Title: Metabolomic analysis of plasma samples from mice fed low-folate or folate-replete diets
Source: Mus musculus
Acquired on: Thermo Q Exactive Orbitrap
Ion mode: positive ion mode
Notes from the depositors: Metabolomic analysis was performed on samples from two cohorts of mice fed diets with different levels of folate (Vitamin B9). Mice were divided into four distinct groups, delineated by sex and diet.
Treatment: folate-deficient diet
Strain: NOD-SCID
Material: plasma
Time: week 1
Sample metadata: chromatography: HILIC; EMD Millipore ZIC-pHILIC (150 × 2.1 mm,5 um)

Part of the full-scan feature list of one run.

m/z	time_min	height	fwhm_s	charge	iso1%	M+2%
188.128	3.28	5.3e5	28	-	-	-
253.128	3.28	2.4e5	34	-	-	-
210.110	3.28	1.9e5	20	-	-	-
87.623	3.28	1.3e5	11	-	-	-
236.073	3.28	1.2e5	112	-	-	-
219.174	3.28	1.1e5	48	-	-	-
636.555	3.28	8.4e4	54	-	-	-
210.899	3.28	7.9e4	21	-	-	-
133.086	3.28	7.8e4	7	-	-	-
142.123	3.30	7.0e5	26	1	14	-
259.129	3.30	2.5e5	14	-	-	-
366.210	3.30	1.2e5	27	-	-	-
98.984	3.30	9.0e4	15	-	-	-
820.619	3.30	7.6e4	30	-	-	-
244.154	3.32	3.6e5	31	-	-	-
85.076	3.32	3.0e5	20	-	-	-
128.107	3.32	1.8e5	25	-	-	-
272.186	3.32	1.7e5	38	-	-	-
153.055	3.32	1.5e5	13	-	-	-
865.579	3.32	9.4e4	7	-	-	-
250.988	3.32	9.3e4	18	-	-	-
759.499	3.32	8.2e4	24	-	-	-
128.071	3.34	4.1e5	37	-	-	-
140.082	3.34	2.8e5	21	-	-	-
423.183	3.34	2.0e5	109	-	-	-
829.554	3.34	1.9e5	62	-	-	-
731.604	3.34	9.8e4	18	-	-	-
151.112	3.34	8.4e4	40	-	-	-
270.155	3.34	8.1e4	13	-	-	-
161.096	3.36	8.6e4	13	-	-	-
729.589	3.36	8.4e4	13	-	-	-
212.897	3.36	8.3e4	25	-	-	-
840.732	3.38	2.3e5	15	-	-	-
369.175	3.38	1.5e5	34	-	-	-
256.263	3.38	9.5e4	36	-	-	-
76.039	3.38	9.2e4	17	-	-	-
280.162	3.38	8.3e4	29	-	-	-
889.575	3.38	8.1e4	8	-	-	-
857.584	3.38	7.8e4	15	-	-	-
212.081	3.40	1.8e5	32	-	-	-
